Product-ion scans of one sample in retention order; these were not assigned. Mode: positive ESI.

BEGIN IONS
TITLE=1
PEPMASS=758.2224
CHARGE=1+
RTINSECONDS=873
91.057 19
114.073 4
149.045 56
167.055 26
190.071 1
209.012 2
221.085 29
223.064 3
225.043 32
227.022 9
229.001 1
239.095 25
267.000 2
268.979 6
281.052 51
283.031 6
285.010 20
299.062 100
303.021 2
324.986 8
326.965 4
341.018 23
342.996 4
344.976 37
355.069 15
359.028 65
367.992 2
399.005 2
400.985 2
415.036 17
418.995 4
429.086 2
460.951 2
475.001 2
END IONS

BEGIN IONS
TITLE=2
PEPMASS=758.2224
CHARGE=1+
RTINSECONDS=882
91.057 17
114.073 3
149.045 58
167.056 24
190.071 1
209.012 2
221.085 29
223.064 3
225.043 30
227.022 7
229.002 1
239.095 24
267.001 2
268.979 6
281.052 49
283.031 5
285.010 21
299.062 100
303.020 2
322.078 1
324.987 8
326.967 5
341.018 24
342.997 4
344.976 38
355.070 16
359.028 62
367.993 1
399.006 1
400.984 2
415.037 15
418.996 4
429.088 1
460.951 2
475.003 2
END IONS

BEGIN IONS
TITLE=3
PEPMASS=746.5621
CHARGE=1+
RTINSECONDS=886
87.045 13
87.906 2
89.061 100
95.124 2
131.072 3
133.088 48
145.017 2
152.865 3
177.115 4
END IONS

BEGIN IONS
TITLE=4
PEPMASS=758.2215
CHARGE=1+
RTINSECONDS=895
91.057 16
114.073 3
149.045 58
167.055 26
190.072 1
207.033 1
209.012 1
221.085 30
223.064 2
225.043 32
225.068 1
227.022 9
229.001 1
239.095 24
267.000 1
268.978 6
281.014 1
281.051 50
281.087 1
283.031 6
285.010 22
299.062 100
324.987 7
326.966 4
341.018 26
342.997 4
344.976 40
355.069 16
359.028 68
399.005 2
400.985 1
415.036 17
418.995 4
429.088 2
460.951 2
475.005 1
END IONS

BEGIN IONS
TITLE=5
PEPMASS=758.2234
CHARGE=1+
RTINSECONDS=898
91.057 18
114.073 3
149.045 59
167.055 27
190.071 1
207.033 1
209.012 1
221.085 30
223.064 2
225.043 30
227.022 9
229.002 1
239.095 23
266.999 1
268.978 6
281.051 50
283.031 7
285.010 20
299.062 100
303.020 2
322.078 1
324.987 8
326.967 5
341.018 25
342.997 5
344.976 36
355.069 16
359.028 64
367.992 1
399.004 1
400.985 2
415.036 17
418.995 4
429.088 2
460.951 2
475.003 1
END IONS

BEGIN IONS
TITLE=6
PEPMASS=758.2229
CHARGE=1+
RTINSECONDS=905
91.057 17
114.073 4
149.045 59
167.056 24
190.072 1
209.013 2
221.085 30
223.064 3
225.043 30
227.023 8
229.002 1
239.095 24
267.001 2
268.979 6
281.052 48
283.031 6
285.010 20
299.062 100
303.020 2
324.987 7
326.967 4
341.018 26
342.997 5
344.976 38
355.070 15
359.028 66
367.993 1
399.005 1
400.985 1
415.037 17
418.996 4
429.089 2
460.952 2
475.004 1
END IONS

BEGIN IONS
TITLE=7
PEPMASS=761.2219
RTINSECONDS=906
91.057 33
149.045 100
150.045 28
151.042 23
167.055 36
168.056 13
221.085 35
222.085 20
223.082 15
225.043 38
226.043 21
239.095 25
240.095 17
241.093 13
281.051 41
282.052 38
283.049 33
285.010 18
286.010 15
287.007 15
299.062 87
300.062 75
301.060 68
302.060 32
341.018 14
342.019 16
343.015 20
344.014 13
344.976 26
345.976 24
346.973 29
347.974 13
359.028 38
360.028 44
361.026 46
362.026 30
END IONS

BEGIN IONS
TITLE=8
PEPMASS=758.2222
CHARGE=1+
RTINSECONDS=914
91.057 16
114.073 4
149.045 57
167.056 23
190.072 2
209.012 1
221.085 29
223.064 2
225.043 30
227.023 8
229.002 1
239.095 23
267.000 2
268.979 6
281.052 45
283.031 6
285.011 21
299.062 100
303.021 2
322.078 1
324.987 7
326.967 4
341.018 24
342.997 5
344.977 36
355.070 16
358.990 1
359.029 63
367.993 1
399.004 1
400.986 2
415.037 16
418.996 4
429.089 2
460.950 2
475.002 2
END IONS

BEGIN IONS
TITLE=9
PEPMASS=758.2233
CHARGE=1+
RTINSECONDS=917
91.057 17
114.073 3
149.045 57
167.055 24
190.072 2
221.085 30
223.064 2
225.043 29
227.022 8
229.002 1
239.095 23
267.000 2
268.978 6
281.051 48
283.031 6
285.010 20
299.062 100
303.020 2
322.078 1
324.986 8
326.967 5
341.018 24
342.997 5
344.976 39
355.069 15
359.028 66
367.992 1
399.004 1
400.985 2
415.036 15
418.995 4
429.087 1
460.951 2
475.001 2
END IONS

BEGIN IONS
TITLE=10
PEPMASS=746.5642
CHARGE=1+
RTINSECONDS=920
87.045 12
89.061 100
133.088 47
177.115 5
END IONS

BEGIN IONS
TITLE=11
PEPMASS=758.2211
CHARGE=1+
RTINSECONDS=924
91.057 13
114.073 2
149.045 56
167.056 21
207.034 1
209.011 1
221.085 28
223.064 2
225.043 27
227.022 7
229.002 2
239.095 21
265.018 1
268.979 6
281.014 1
281.052 43
283.030 4
285.010 22
299.062 100
303.021 1
322.076 1
324.986 7
326.967 4
341.018 24
342.997 5
344.976 35
355.069 14
359.028 60
400.984 3
415.037 17
418.996 3
429.088 1
460.951 2
475.003 2
END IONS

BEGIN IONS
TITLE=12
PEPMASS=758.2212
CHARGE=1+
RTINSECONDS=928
91.057 25
114.073 5
149.045 76
150.045 16
167.055 30
168.056 6
221.084 34
222.085 15
225.043 36
226.044 14
227.022 10
239.095 27
240.096 11
268.978 7
281.051 49
282.052 29
283.031 6
284.031 4
285.010 21
286.010 11
299.062 100
300.062 60
324.987 7
325.986 5
326.966 4
341.018 21
342.018 19
342.996 4
344.976 36
345.976 26
355.069 14
356.070 10
359.028 58
360.028 46
415.036 11
416.036 15
END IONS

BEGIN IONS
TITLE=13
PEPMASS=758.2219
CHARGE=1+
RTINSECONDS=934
91.057 17
114.073 4
149.045 60
167.056 24
190.072 1
209.012 1
221.085 31
223.064 2
225.043 32
227.022 8
229.002 1
239.095 24
267.000 2
268.979 6
281.052 48
283.031 7
285.010 21
299.062 100
303.020 2
322.078 1
324.986 7
326.966 5
341.018 25
342.997 5
344.976 39
355.069 16
359.028 68
367.992 2
382.044 1
399.005 1
400.983 2
415.037 17
418.996 5
429.089 2
460.951 2
475.002 2
END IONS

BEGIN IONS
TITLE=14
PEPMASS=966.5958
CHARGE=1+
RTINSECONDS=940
160.116 4
163.112 6
209.117 41
211.793 5
219.175 11
237.113 100
265.183 7
293.174 6
396.201 6
651.857 6
END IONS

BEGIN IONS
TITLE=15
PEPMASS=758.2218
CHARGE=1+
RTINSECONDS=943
91.057 16
114.073 3
149.045 58
167.056 23
190.072 1
209.012 1
221.085 28
223.064 3
225.043 31
227.023 8
229.002 1
239.095 22
267.000 2
268.979 5
281.052 47
283.031 5
285.010 20
299.062 100
303.021 2
322.078 1
324.987 7
326.968 5
341.018 24
342.997 5
344.976 37
355.070 15
359.028 65
367.992 1
400.985 2
415.037 16
418.996 4
429.088 1
460.950 2
475.003 1
END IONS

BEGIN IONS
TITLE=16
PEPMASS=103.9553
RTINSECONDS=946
58.065 25
60.081 100
62.929 69
72.005 5
END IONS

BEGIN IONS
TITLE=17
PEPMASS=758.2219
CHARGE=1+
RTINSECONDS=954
91.057 26
114.073 5
149.045 73
150.045 15
167.055 33
168.056 7
221.084 33
222.085 13
225.043 35
226.043 13
227.022 9
228.022 4
239.095 27
240.095 9
268.978 6
281.051 46
282.052 29
283.030 5
284.030 3
285.010 23
286.010 11
299.061 100
300.062 57
324.986 7
325.986 5
341.017 22
342.018 18
342.996 5
344.976 36
345.976 25
355.069 11
356.070 13
359.028 55
360.028 50
415.035 12
416.036 13
END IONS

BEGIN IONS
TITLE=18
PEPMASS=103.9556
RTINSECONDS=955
58.065 26
60.081 100
62.929 60
91.901 5
END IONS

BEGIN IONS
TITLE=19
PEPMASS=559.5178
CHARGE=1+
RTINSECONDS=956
89.060 15
180.836 5
366.270 5
559.519 100
END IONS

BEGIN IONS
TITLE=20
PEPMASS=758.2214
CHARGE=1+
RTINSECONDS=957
91.057 17
114.073 4
149.045 59
167.056 25
190.071 1
209.012 1
221.085 30
223.064 3
225.043 31
227.023 9
229.002 1
239.095 24
265.019 1
267.000 2
268.979 7
281.052 50
283.031 7
285.010 21
299.062 100
303.020 1
322.078 1
324.987 8
326.967 5
341.018 25
342.997 5
344.976 40
355.070 16
359.028 69
367.992 2
399.005 1
400.984 1
415.037 16
418.996 4
429.089 2
460.951 2
475.004 2
END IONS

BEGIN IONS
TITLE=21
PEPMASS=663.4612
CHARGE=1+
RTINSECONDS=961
79.959 3
135.020 3
141.001 4
249.257 3
383.142 16
439.203 58
495.266 97
551.328 9
663.464 100
END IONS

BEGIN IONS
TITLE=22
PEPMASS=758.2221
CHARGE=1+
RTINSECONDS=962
91.057 18
114.073 4
149.045 58
167.055 24
190.071 2
209.012 1
221.085 28
223.064 2
225.043 30
227.022 8
229.001 1
239.095 22
265.022 1
267.000 2
268.978 5
281.051 47
283.030 6
285.010 21
299.062 100
303.020 2
322.076 1
324.986 8
326.966 4
341.018 24
342.996 4
344.976 38
355.069 16
359.028 69
367.992 1
399.004 1
400.984 2
415.036 17
418.995 5
429.089 2
460.952 2
475.002 2
END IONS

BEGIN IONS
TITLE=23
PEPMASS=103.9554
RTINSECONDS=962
58.065 19
60.081 100
62.929 43
END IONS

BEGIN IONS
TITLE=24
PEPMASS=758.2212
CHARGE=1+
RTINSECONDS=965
91.057 24
114.073 7
149.045 72
150.045 16
167.055 31
168.056 7
221.084 31
222.085 12
225.043 37
226.044 14
227.022 8
239.095 24
240.096 11
268.978 6
281.051 47
282.052 27
283.031 4
284.030 4
285.010 22
286.010 13
299.062 100
300.062 59
324.986 7
325.986 5
327.966 4
341.018 22
342.018 17
342.997 5
344.976 32
345.976 25
355.069 12
356.070 12
359.028 54
360.028 45
415.037 11
416.037 13
END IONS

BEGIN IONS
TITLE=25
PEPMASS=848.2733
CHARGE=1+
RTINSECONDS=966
91.057 27
91.062 3
149.045 22
167.056 12
171.796 5
221.085 7
223.064 22
225.043 27
268.978 32
281.052 35
283.031 9
285.010 100
299.062 78
303.021 11
324.988 10
341.019 32
342.998 9
344.976 8
355.070 82
359.028 79
410.409 7
773.821 7
END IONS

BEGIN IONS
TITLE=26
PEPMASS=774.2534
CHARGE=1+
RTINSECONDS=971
91.057 31
94.940 4
114.073 8
149.045 27
167.055 11
173.812 6
223.064 16
225.043 31
227.022 10
268.979 26
270.296 7
281.052 31
285.010 100
299.062 67
303.018 8
341.018 24
344.977 12
355.070 65
359.029 76
END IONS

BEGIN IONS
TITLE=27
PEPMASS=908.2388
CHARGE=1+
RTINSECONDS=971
114.073 7
128.116 4
149.046 29
167.056 9
223.066 19
225.045 33
227.023 12
268.980 24
281.054 33
283.034 11
285.012 100
299.064 71
303.022 6
312.033 6
324.989 7
341.020 21
355.072 81
359.031 56
411.848 7
590.651 6
END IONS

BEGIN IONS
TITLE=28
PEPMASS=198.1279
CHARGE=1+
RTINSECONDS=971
55.054 9
75.061 6
96.045 10
105.119 5
110.060 8
115.965 6
182.097 13
183.105 7
198.129 100
END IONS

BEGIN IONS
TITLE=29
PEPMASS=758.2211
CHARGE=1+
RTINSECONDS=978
91.057 19
114.073 4
149.045 62
167.056 26
190.071 1
209.013 2
221.085 30
223.063 2
225.043 35
227.023 8
239.095 26
268.979 7
281.016 1
281.052 49
283.031 6
285.010 20
299.032 1
299.062 100
322.077 1
324.987 7
326.967 6
341.018 25
342.997 5
344.976 37
355.070 14
358.989 2
359.028 65
373.085 1
382.044 1
399.002 1
400.984 1
415.037 16
418.995 6
429.085 2
460.952 2
475.007 2
END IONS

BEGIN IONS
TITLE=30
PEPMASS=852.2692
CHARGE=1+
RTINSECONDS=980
91.057 50
114.073 19
149.044 20
167.055 33
168.056 9
169.052 11
223.063 18
224.064 9
225.043 30
226.043 17
227.041 18
268.978 23
269.979 15
270.976 26
285.010 78
286.010 46
287.008 84
288.008 23
289.005 13
299.062 80
300.062 53
301.060 80
302.060 25
303.020 11
303.057 11
305.018 12
355.069 39
356.070 37
357.067 79
358.068 27
359.028 49
359.068 12
360.028 49
361.026 100
362.026 34
363.024 21
END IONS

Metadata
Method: Orbitrap ID-X, LC-MS/MS
Run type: blank
Study: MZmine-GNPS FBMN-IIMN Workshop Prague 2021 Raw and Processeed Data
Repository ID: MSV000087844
